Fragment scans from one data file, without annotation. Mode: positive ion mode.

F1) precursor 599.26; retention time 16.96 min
**FAINT (0-10%)** 555.27 502.40 500.22 498.31
**MODERATE (10-30%)** 556.27 455.28
**INTENSE (30-100%)** 581.10 580.24 501.28 483.29

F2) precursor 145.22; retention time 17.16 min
**FAINT (0-10%)** 127.93 125.94 115.94 113.96 101.99 96.99 83.91
**MODERATE (10-30%)** 116.92 97.92
**INTENSE (30-100%)** 117.85

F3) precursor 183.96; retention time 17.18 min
**MODERATE (10-30%)** 173.96 167.05 154.01 138.94 137.89 137.02 109.00
**INTENSE (30-100%)** 165.91 165.03 154.98

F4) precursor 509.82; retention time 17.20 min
**FAINT (0-10%)** 492.12 490.21 476.18 419.10 389.04 366.09
**MODERATE (10-30%)** 491.09 475.15 329.08
**INTENSE (30-100%)** 365.10

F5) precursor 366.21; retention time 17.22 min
**FAINT (0-10%)** 348.15 276.11 246.02 184.99
**MODERATE (10-30%)** 305.04 202.89
**INTENSE (30-100%)** 347.05 274.99 245.01

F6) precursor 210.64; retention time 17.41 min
**MODERATE (10-30%)** 194.11 168.99 145.94 126.01 125.01 69.92
**INTENSE (30-100%)** 193.04 192.09 183.08 181.98

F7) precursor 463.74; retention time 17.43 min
**MODERATE (10-30%)** 444.32 420.14 419.22 404.29 349.20 348.18
**INTENSE (30-100%)** 447.15 446.17 445.14 365.20

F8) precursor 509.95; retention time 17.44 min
**FAINT (0-10%)** 493.21 492.11 419.16 389.09 364.13
**MODERATE (10-30%)** 491.11 475.16 366.07 329.06
**INTENSE (30-100%)** 365.10

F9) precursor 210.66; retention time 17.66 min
**MODERATE (10-30%)** 194.10 163.98 124.99
**INTENSE (30-100%)** 193.05 192.08 183.01 182.04 169.01 145.99 125.99

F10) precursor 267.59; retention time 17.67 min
**FAINT (0-10%)** 257.90 239.16 237.00 221.04 210.97 203.92
**MODERATE (10-30%)** 250.03 135.92
**INTENSE (30-100%)** 249.00 202.93

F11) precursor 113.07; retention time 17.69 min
**FAINT (0-10%)** 71.88
**MODERATE (10-30%)** 95.86 93.97 85.95 67.85
**INTENSE (30-100%)** 94.83 84.81 83.83 82.93 69.86

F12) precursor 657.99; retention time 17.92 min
**FAINT (0-10%)** 638.40 538.25 449.33
**MODERATE (10-30%)** 640.41 613.26 596.38 557.23
**INTENSE (30-100%)** 639.31 595.31 556.29

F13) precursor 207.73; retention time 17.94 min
**FAINT (0-10%)** 163.02
**MODERATE (10-30%)** 191.10 180.14 165.03 161.01 134.93
**INTENSE (30-100%)** 189.90 188.98 179.07 162.06

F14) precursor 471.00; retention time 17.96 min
**MODERATE (10-30%)** 461.11 454.27 434.06 426.19 355.09 308.15
**INTENSE (30-100%)** 453.15 452.16 427.17 350.13

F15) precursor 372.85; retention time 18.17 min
**MODERATE (10-30%)** 362.87 356.19 328.10 282.01 257.05 255.11 210.05
**INTENSE (30-100%)** 355.15 354.12 191.95

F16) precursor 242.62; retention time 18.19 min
**FAINT (0-10%)** 215.08 212.03 197.07 196.15 152.93 128.93 111.88
**MODERATE (10-30%)** 225.99 224.01
**INTENSE (30-100%)** 225.05

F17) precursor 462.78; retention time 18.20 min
**MODERATE (10-30%)** 446.17 419.13 403.09 402.14 366.22 365.11 364.18
**INTENSE (30-100%)** 445.09 444.13 348.13

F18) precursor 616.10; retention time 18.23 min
**FAINT (0-10%)** 599.18 572.17 571.23 557.18 247.09
**MODERATE (10-30%)** 580.43 518.32 500.29
**INTENSE (30-100%)** 598.20 597.30

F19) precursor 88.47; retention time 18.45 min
**MODERATE (10-30%)** 60.83 59.87
**INTENSE (30-100%)** 70.88 69.87

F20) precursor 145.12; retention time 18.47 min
**MODERATE (10-30%)** 126.01 101.89 83.88
**INTENSE (30-100%)** 127.91 126.90 117.85 116.90 103.79 102.85 97.85

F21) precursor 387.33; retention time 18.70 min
**MODERATE (10-30%)** 358.06 343.12 342.09 326.28 297.02 272.14 249.10
**INTENSE (30-100%)** 370.09 369.11 368.13

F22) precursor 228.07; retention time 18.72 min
**FAINT (0-10%)** 198.99 181.99 180.98 169.00 167.98 151.93 95.79
**INTENSE (30-100%)** 211.05 210.04 209.03

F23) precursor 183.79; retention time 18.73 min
**MODERATE (10-30%)** 173.90 156.03 137.91 126.97 108.99 69.79
**INTENSE (30-100%)** 165.87 164.93 154.96 136.92

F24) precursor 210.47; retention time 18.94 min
**MODERATE (10-30%)** 193.06 191.98 152.95 145.95 69.95
**INTENSE (30-100%)** 183.03 182.01 180.99 124.91 83.89

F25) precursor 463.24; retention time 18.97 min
**MODERATE (10-30%)** 420.22 419.19 418.24 349.23 347.11
**INTENSE (30-100%)** 447.09 446.06 445.14 444.14 365.17

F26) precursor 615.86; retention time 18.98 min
**FAINT (0-10%)** 571.40 514.28 414.14
**MODERATE (10-30%)** 598.33 596.29 580.38 518.28 500.27 496.18
**INTENSE (30-100%)** 597.29

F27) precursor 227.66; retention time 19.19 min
**FAINT (0-10%)** 198.98 182.02 181.06 168.99 168.06 151.94 95.93
**INTENSE (30-100%)** 211.02 209.93 209.03

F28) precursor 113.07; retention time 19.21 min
**FAINT (0-10%)** 93.77
**MODERATE (10-30%)** 95.96 85.85 71.87 67.82
**INTENSE (30-100%)** 94.82 84.80 83.81 82.81 69.84

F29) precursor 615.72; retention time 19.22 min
**FAINT (0-10%)** 497.23
**MODERATE (10-30%)** 598.26 580.35 579.32 518.20 500.23 496.18 414.24
**INTENSE (30-100%)** 597.27 596.26

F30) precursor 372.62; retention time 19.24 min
**MODERATE (10-30%)** 328.12 327.09 282.56 282.05 281.22 209.96
**INTENSE (30-100%)** 355.09 354.08 353.20 254.16

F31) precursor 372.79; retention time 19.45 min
**FAINT (0-10%)** 313.06 282.33
**MODERATE (10-30%)** 356.09 328.16 312.15 281.65 210.03
**INTENSE (30-100%)** 355.07 354.10 192.00

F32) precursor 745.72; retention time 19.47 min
**MODERATE (10-30%)** 715.20 709.25 700.29 655.19 625.18 583.26
**INTENSE (30-100%)** 728.13 727.23 726.25 701.21

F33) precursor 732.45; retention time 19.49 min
**MODERATE (10-30%)** 695.29 688.31 687.15 672.24 616.25 585.29 551.17
**INTENSE (30-100%)** 715.22 714.22 713.22

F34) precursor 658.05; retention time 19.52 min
**FAINT (0-10%)** 538.23 449.36 336.16
**MODERATE (10-30%)** 640.33 613.27 596.37 557.28
**INTENSE (30-100%)** 639.31 595.33 556.28

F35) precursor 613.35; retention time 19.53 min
**FAINT (0-10%)** 582.50 570.69 557.43 538.22 516.01
**MODERATE (10-30%)** 569.29 292.10
**INTENSE (30-100%)** 595.31 556.40 405.15

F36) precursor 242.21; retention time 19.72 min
**FAINT (0-10%)** 213.09 212.06 197.12 196.02 152.96 129.02 111.96
**MODERATE (10-30%)** 224.02 222.92
**INTENSE (30-100%)** 224.99

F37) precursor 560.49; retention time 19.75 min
**MODERATE (10-30%)** 516.26 446.22
**INTENSE (30-100%)** 543.26 542.22 541.21 443.25 361.26 319.30 243.06 201.07

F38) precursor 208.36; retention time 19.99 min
**MODERATE (10-30%)** 192.00 190.94 188.92 178.99 152.84
**INTENSE (30-100%)** 189.95 181.00 161.97 124.93 83.86

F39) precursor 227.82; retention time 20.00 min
**FAINT (0-10%)** 199.09 182.12 181.08 168.97 167.98 151.99 95.84
**INTENSE (30-100%)** 210.96 209.95 208.96

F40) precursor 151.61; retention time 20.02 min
**MODERATE (10-30%)** 127.86 123.92 108.96 107.92 94.97
**INTENSE (30-100%)** 133.96 133.00 123.02 120.97 109.90

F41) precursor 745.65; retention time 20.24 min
**MODERATE (10-30%)** 709.12 701.30 700.33 630.35 629.30 626.39 598.24
**INTENSE (30-100%)** 728.24 727.17 726.23

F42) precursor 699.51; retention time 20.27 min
**MODERATE (10-30%)** 669.17 656.23 655.24 640.03 569.21 512.28
**INTENSE (30-100%)** 682.16 681.16 680.19 654.27

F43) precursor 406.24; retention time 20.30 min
**MODERATE (10-30%)** 391.19 389.15 362.06 361.15 308.07 292.12
**INTENSE (30-100%)** 388.09 387.12 347.02 224.98

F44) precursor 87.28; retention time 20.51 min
**FAINT (0-10%)** 52.87
**MODERATE (10-30%)** 58.89
**INTENSE (30-100%)** 69.88 68.80

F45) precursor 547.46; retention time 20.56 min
**MODERATE (10-30%)** 510.39 503.16 433.28 431.23 419.30 366.10
**INTENSE (30-100%)** 530.16 529.10 528.11 502.14

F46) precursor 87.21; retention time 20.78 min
**FAINT (0-10%)** 57.91
**MODERATE (10-30%)** 58.87
**INTENSE (30-100%)** 69.91 68.80

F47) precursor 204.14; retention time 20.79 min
**FAINT (0-10%)** 156.89 143.98
**MODERATE (10-30%)** 186.95 185.97 174.98 159.95 73.81
**INTENSE (30-100%)** 184.98 142.91 112.80

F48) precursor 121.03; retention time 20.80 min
**FAINT (0-10%)** 103.98 93.89 91.81 90.87 78.88
**MODERATE (10-30%)** 73.92
**INTENSE (30-100%)** 102.84 101.89 92.83

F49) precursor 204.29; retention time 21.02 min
**MODERATE (10-30%)** 188.03 186.90 177.03 175.11 143.91 73.86
**INTENSE (30-100%)** 185.98 184.96 142.83 112.84

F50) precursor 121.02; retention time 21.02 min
**FAINT (0-10%)** 106.05 103.94 91.93 90.88 78.87
**MODERATE (10-30%)** 93.90 73.85
**INTENSE (30-100%)** 102.83 101.83 92.96

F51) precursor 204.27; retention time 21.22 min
**MODERATE (10-30%)** 187.96 186.99 176.90 160.04 157.03 73.94
**INTENSE (30-100%)** 185.99 184.91 142.87 112.77

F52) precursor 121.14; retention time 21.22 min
**FAINT (0-10%)** 103.92 91.83 90.92 80.81 78.86
**MODERATE (10-30%)** 101.85 93.88 73.95
**INTENSE (30-100%)** 102.85 92.87

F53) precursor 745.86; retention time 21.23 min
**MODERATE (10-30%)** 715.20 701.24 700.31 686.74 625.29 616.30 583.12
**INTENSE (30-100%)** 728.27 727.23 726.38

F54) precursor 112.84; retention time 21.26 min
**MODERATE (10-30%)** 95.92 93.95 85.94 68.89 67.92
**INTENSE (30-100%)** 94.82 84.84 83.82 82.84 69.83

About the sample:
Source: Streptomyces coelicolor
Acquired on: LTQ FT
Preparation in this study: nanoDESI-MS directly from colonies on agar; polar and non-polar extraction solvents; LTQ FT instrument.
Time: day 5
Material: colony on agar
Method: nanoDESI-MS polar
Treatment: HYM signaling metabolite
Study: Streptomyces coelicolor vs. bacterial signaling molecules
